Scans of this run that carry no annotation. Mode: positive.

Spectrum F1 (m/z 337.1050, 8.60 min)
337.104,100 314.999,30 292.299,34 291.198,24 234.288,42 233.859,17 225.102,17 216.913,33 197.046,26 184.884,16 172.136,11 164.928,3 162.902,23

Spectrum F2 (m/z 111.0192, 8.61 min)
109.017,31 100.012,37 97.009,100 89.986,13 89.001,33

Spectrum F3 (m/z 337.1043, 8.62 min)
337.104,100 316.037,16 311.130,18 308.079,32 269.849,14 252.875,21 184.894,25 167.921,29 167.885,15 148.986,39 121.102,25

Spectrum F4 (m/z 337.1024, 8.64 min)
337.103,100 335.180,17 319.272,9 275.159,5 270.869,17 251.073,22 246.137,30 231.155,3 179.099,14 177.080,24 172.034,23 132.986,23

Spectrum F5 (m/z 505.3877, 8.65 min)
500.171,36 499.861,81 499.352,100 497.376,72 496.871,79 373.209,47 297.314,34 232.123,28 188.100,43 166.086,27 146.092,29 133.045,28 89.059,57 86.108,30

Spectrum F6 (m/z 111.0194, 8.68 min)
111.022,88 109.017,17 108.067,70 105.040,69 102.952,49 101.010,90 100.013,99 98.008,100 97.010,63 89.004,72 88.008,77

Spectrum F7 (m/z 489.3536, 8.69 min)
489.354,100 487.819,30 478.836,32 426.302,30 361.196,30 251.125,39 233.113,75 198.111,39 191.032,29 184.889,37 171.008,31 118.061,31 117.050,32 101.072,34

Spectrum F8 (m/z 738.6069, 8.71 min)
738.604,42 736.547,38 735.995,37 722.605,54 721.596,66 621.412,37 575.286,33 444.361,32 415.288,34 347.143,32 289.231,35 161.088,40 145.122,100 117.093,37

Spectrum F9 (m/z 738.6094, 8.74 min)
735.497,100 671.693,50 653.400,61 477.349,69 387.280,50 297.278,50 283.819,52 270.257,50 250.079,57 237.150,47 217.185,61 217.141,49 177.085,55 145.126,57

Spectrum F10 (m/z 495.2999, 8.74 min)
495.298,100 476.403,23 450.433,22 402.748,16 383.814,20 364.796,18 306.135,28 264.882,20 226.951,17 158.960,16 149.093,16 101.070,25 99.113,20 90.973,22

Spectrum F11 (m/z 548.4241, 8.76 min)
546.402,52 542.386,80 330.241,79 300.240,56 298.737,80 231.195,60 214.153,84 205.159,57 185.128,56 174.154,87 173.153,89 117.087,68 115.113,100 102.101,56

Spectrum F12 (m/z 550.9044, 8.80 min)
548.470,60 542.427,55 540.422,87 330.233,62 289.187,55 279.250,68 272.202,57 270.872,61 214.149,100 185.130,72 155.097,57 133.103,55 115.110,98 94.057,58

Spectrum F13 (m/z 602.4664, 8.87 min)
602.470,100 600.414,10 599.520,9 582.516,11 582.446,10 516.662,9 436.073,10 353.845,10 284.805,10 277.174,10 252.891,10 241.206,11 174.106,9 164.915,9

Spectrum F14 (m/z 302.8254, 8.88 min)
301.133,54 286.149,100 284.805,77 280.917,73 279.918,23 261.897,86 255.906,59 251.906,37 238.874,63 215.883,39 203.894,27 163.906,63 140.014,37 139.903,80

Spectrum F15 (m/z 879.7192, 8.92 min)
879.716,61 752.296,18 646.578,17 627.915,18 620.737,20 469.362,56 452.356,76 451.353,100 435.890,17 430.379,17 428.719,17 368.801,19 226.945,18 121.104,19

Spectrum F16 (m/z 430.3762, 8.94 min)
430.380,100 428.351,34 412.368,38 353.319,29 241.156,32 233.145,30 221.226,31 201.195,42 193.126,34 175.116,54 173.131,28 171.110,34 159.081,35 123.119,29

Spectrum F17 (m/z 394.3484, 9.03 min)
394.348,100 380.239,19 354.373,16 342.812,15 323.258,25 322.266,28 295.024,18 226.847,18 182.891,26 176.977,24 159.144,22 158.961,26 130.856,20 123.081,22

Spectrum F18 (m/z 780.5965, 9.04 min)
780.599,85 778.694,48 774.576,49 365.158,47 339.826,48 284.819,44 283.266,100 249.115,48 185.132,44 175.128,49 173.152,47 116.121,50 102.096,44 101.094,55

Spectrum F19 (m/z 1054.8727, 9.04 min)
1054.874,50 1026.669,25 944.455,24 939.147,23 786.629,29 588.416,32 459.699,24 432.891,28 382.748,24 340.974,26 333.250,28 295.161,24 294.935,22 283.261,100

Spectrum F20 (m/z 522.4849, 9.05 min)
522.484,100 432.833,19 384.737,18 381.336,21 306.274,19 280.896,19 270.236,25 266.243,31 226.950,21 217.085,19 216.924,21 208.921,21 190.903,44 151.151,22

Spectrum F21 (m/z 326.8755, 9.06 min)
325.324,38 325.280,35 289.288,35 286.879,32 283.173,34 262.896,32 261.893,55 258.933,32 256.890,38 233.886,29 230.883,36 196.873,40 168.034,32 90.977,100

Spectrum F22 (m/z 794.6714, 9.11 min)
794.672,68 791.067,30 789.011,30 733.528,35 354.190,28 311.302,27 283.263,100 269.245,63 268.822,34 264.844,26 256.247,29 255.231,37 243.183,26 158.966,27

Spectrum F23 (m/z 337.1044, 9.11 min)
321.792,4 272.875,22 262.867,4 233.810,4 188.900,24 184.892,35 168.040,100 149.023,34 117.959,15

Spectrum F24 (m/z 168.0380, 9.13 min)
168.035,100 133.923,11 125.083,62

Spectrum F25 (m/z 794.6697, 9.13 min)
794.666,91 793.110,39 791.574,37 673.545,40 590.482,35 521.850,38 407.739,33 346.047,41 283.262,100 269.243,35 267.162,33 255.230,60 245.841,33 216.933,33

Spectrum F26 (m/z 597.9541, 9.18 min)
411.790,42 405.850,40 351.262,45 284.805,46 272.200,44 261.206,57 245.034,34 233.174,33 206.891,35 173.153,79 117.093,48 115.110,100 89.059,38 82.072,42

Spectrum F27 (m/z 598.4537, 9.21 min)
583.449,48 478.514,70 458.336,48 427.789,60 395.365,47 369.347,79 254.154,55 231.209,48 174.163,48 173.150,47 121.098,55 117.092,100 101.096,60 79.872,64

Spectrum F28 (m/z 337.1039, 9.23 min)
337.109,100 300.812,25 191.901,59 190.900,30 101.064,42 95.088,52

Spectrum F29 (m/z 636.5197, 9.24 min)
634.506,56 634.454,100 633.352,48 581.214,51 422.788,51 422.739,61 420.799,59 360.964,47 278.725,47 268.235,61 267.155,64 263.206,49 229.158,49 158.973,66

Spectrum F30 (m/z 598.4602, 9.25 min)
596.448,45 595.516,55 582.254,50 441.888,50 267.149,60 221.152,54 206.889,65 199.145,60 184.889,54 173.152,100 167.082,55 151.120,67 149.132,54 99.076,48

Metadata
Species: Homo sapiens
Acquired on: maXis
Clinical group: healthy
Method: C18 positive ESI, maXis Q-TOF
Material: skin swab, Foot
Treatment: personal products resumed
Time: week 8.5
Data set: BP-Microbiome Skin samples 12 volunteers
